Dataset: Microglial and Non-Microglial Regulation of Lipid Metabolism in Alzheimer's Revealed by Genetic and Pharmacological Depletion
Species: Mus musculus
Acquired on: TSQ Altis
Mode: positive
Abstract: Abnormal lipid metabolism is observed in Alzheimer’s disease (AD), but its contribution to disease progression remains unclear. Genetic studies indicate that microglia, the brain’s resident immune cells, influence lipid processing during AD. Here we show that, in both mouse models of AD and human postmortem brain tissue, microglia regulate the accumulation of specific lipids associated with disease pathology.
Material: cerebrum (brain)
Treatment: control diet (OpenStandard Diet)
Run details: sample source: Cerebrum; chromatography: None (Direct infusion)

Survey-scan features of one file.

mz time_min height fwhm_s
875.8 5.68 5.3e5 4
884.7 5.68 4.5e5 41
887.7 5.68 4.3e5 44
730.1 5.68 3.4e5 5
874.2 5.68 2.6e5 18
823.0 5.69 4.1e5 10
892.4 5.69 3.3e5 10
909.8 5.69 3.1e5 42
891.7 5.69 3.0e5 21
845.9 5.69 2.7e5 5
928.1 5.69 2.6e5 12
902.6 5.70 5.2e5 13
903.8 5.70 4.8e5 16
921.8 5.72 3.3e5 18
912.8 5.73 6.6e5 24
687.4 5.73 4.4e5 16
963.8 5.73 4.1e5 6
922.6 5.73 3.8e5 12
702.5 5.73 3.7e5 26
700.5 5.74 1.1e6 6
827.6 5.74 1.1e6 4
730.5 5.74 4.8e5 28
853.5 5.74 3.5e5 14
829.0 5.74 3.2e5 8
716.0 5.74 3.0e5 7
643.7 5.74 3.0e5 7
685.0 5.74 2.8e5 10
893.3 5.74 2.4e5 6
982.6 5.76 2.5e5 5
953.0 5.77 3.9e5 23
619.1 5.77 3.3e5 5
884.0 5.77 2.7e5 6
934.0 5.77 2.5e5 13
639.4 5.78 4.5e5 5
908.3 5.78 2.7e5 14
658.0 5.78 2.5e5 9
911.8 5.80 1.1e6 8
698.5 5.80 4.8e5 6
910.8 5.80 4.3e5 17
623.7 5.80 2.8e5 4
983.9 5.80 2.6e5 55
994.3 5.80 2.6e5 10
993.6 5.80 2.5e5 11
968.0 5.81 4.9e5 7
940.7 5.81 3.0e5 43
844.0 5.81 2.8e5 12
950.7 5.81 2.7e5 14
859.5 5.82 4.1e5 5
715.0 5.82 3.2e5 8
929.0 5.82 3.1e5 75
717.9 5.82 3.0e5 6
879.5 5.82 2.6e5 25
733.5 5.84 7.2e5 3
927.6 5.84 3.1e5 16
882.6 5.84 2.7e5 6
971.2 5.84 2.7e5 6
938.3 5.84 2.7e5 6
725.1 5.85 4.0e5 6
853.1 5.85 3.2e5 9
982.8 5.85 2.6e5 26
855.7 5.86 8.3e5 10
948.1 5.86 4.0e5 14
967.6 5.86 2.9e5 14
727.0 5.86 2.7e5 15
953.8 5.88 4.9e5 10
748.0 5.88 3.9e5 12
672.8 5.89 8.7e5 7
945.8 5.89 5.6e5 18
824.0 5.89 2.7e5 5
685.2 5.89 2.7e5 6
881.6 5.89 2.5e5 4
921.2 5.89 2.4e5 14
750.6 5.91 9.0e5 12
643.5 5.91 5.4e5 15
905.9 5.91 3.3e5 47
923.6 5.91 3.1e5 22
729.9 5.91 2.9e5 6
721.0 5.91 2.4e5 10
893.4 5.91 2.4e5 10
911.3 5.92 3.3e5 8
847.2 5.92 3.1e5 18
954.9 5.92 2.9e5 22
721.9 5.92 2.8e5 21
931.8 5.92 2.5e5 8
708.9 5.92 2.5e5 6
977.6 5.92 2.5e5 31
981.7 5.93 4.1e5 4
827.9 5.93 3.4e5 19
907.9 5.93 2.4e5 23
979.6 5.95 4.2e5 15
979.1 5.95 3.9e5 10
894.7 5.96 6.5e5 12
713.4 5.96 4.7e5 15
698.3 5.96 2.9e5 29
969.4 5.96 2.8e5 12
962.5 5.97 3.8e5 8
684.5 5.97 2.5e5 12
678.5 5.97 2.5e5 42
675.2 5.99 5.5e5 12
854.6 5.99 4.7e5 307
883.4 5.99 4.6e5 13
676.6 5.99 4.5e5 3
675.8 5.99 4.0e5 14
677.5 5.99 3.5e5 47
920.1 5.99 3.2e5 33
977.1 6.00 4.1e5 11
900.1 6.00 3.6e5 7
855.9 6.01 6.6e5 14
993.7 6.01 3.5e5 25
826.2 6.01 2.9e5 10
874.6 6.03 4.3e5 16
671.4 6.03 3.8e5 25
874.0 6.03 3.6e5 10
871.9 6.03 3.2e5 7
856.4 6.03 3.1e5 14
909.8 6.04 3.3e5 30
990.4 6.04 3.2e5 12
870.2 6.04 3.2e5 4
928.4 6.04 3.0e5 18
996.9 6.04 2.9e5 24
987.6 6.04 2.8e5 26
989.2 6.04 2.8e5 13
673.7 6.05 4.1e5 6
936.9 6.05 3.4e5 8
904.7 6.05 3.2e5 76
852.2 6.05 3.0e5 5
949.7 6.05 2.9e5 8
917.9 6.05 2.9e5 26
644.5 6.05 2.8e5 34
952.0 6.05 2.5e5 18
884.8 6.07 8.4e5 4
641.3 6.07 3.4e5 17
861.7 6.07 3.3e5 16
875.7 6.07 3.2e5 27
712.8 6.07 3.2e5 12
935.8 6.07 3.1e5 37
926.9 6.07 2.9e5 12
646.9 6.07 2.9e5 11
934.7 6.07 2.8e5 9
823.1 6.07 2.7e5 6
980.3 6.07 2.6e5 12
726.3 6.07 2.4e5 6
645.2 6.08 4.9e5 9
719.6 6.08 4.0e5 67
966.8 6.08 3.6e5 46
941.1 6.08 3.6e5 6
727.9 6.08 3.6e5 12
625.4 6.08 3.4e5 28
639.2 6.08 3.3e5 9
704.2 6.08 3.3e5 13
707.1 6.08 3.1e5 13
985.9 6.08 3.1e5 13
881.5 6.08 3.0e5 19
951.6 6.08 3.0e5 8
698.9 6.08 2.9e5 12
878.1 6.08 2.8e5 48
943.3 6.08 2.7e5 16
996.4 6.08 2.7e5 14
995.5 6.08 2.6e5 10
948.7 6.08 2.5e5 26
973.8 6.08 2.5e5 12
931.0 6.09 3.2e5 11
962.0 6.09 3.1e5 13
925.3 6.09 2.8e5 24
878.7 6.09 2.8e5 36
975.6 6.09 2.8e5 22
879.7 6.09 2.7e5 11
958.2 6.09 2.5e5 10
655.9 6.09 2.4e5 11
899.7 6.11 6.4e5 49
611.4 6.11 3.5e5 29
649.0 6.11 3.4e5 4
690.6 6.11 3.1e5 67
874.9 6.11 3.1e5 7
976.6 6.11 3.0e5 14
627.0 6.11 2.8e5 8
600.8 6.11 2.5e5 11
638.3 6.11 2.4e5 25
999.4 6.12 3.6e5 10
923.5 6.12 3.0e5 18
943.1 6.12 2.9e5 10
958.6 6.12 2.8e5 38
983.7 6.12 2.8e5 8
635.2 6.12 2.7e5 18
656.9 6.12 2.7e5 8
952.6 6.12 2.6e5 37
727.5 6.13 6.9e5 4
850.7 6.13 6.5e5 12
940.0 6.13 5.5e5 14
969.5 6.13 3.4e5 6
977.5 6.13 3.3e5 9
964.1 6.13 2.6e5 18
974.7 6.13 2.5e5 38
936.5 6.13 2.4e5 15
652.5 6.15 4.2e5 15
633.6 6.15 4.2e5 6
924.0 6.15 3.4e5 13
906.7 6.15 3.1e5 22
862.8 6.15 3.1e5 3
618.5 6.16 3.3e5 34
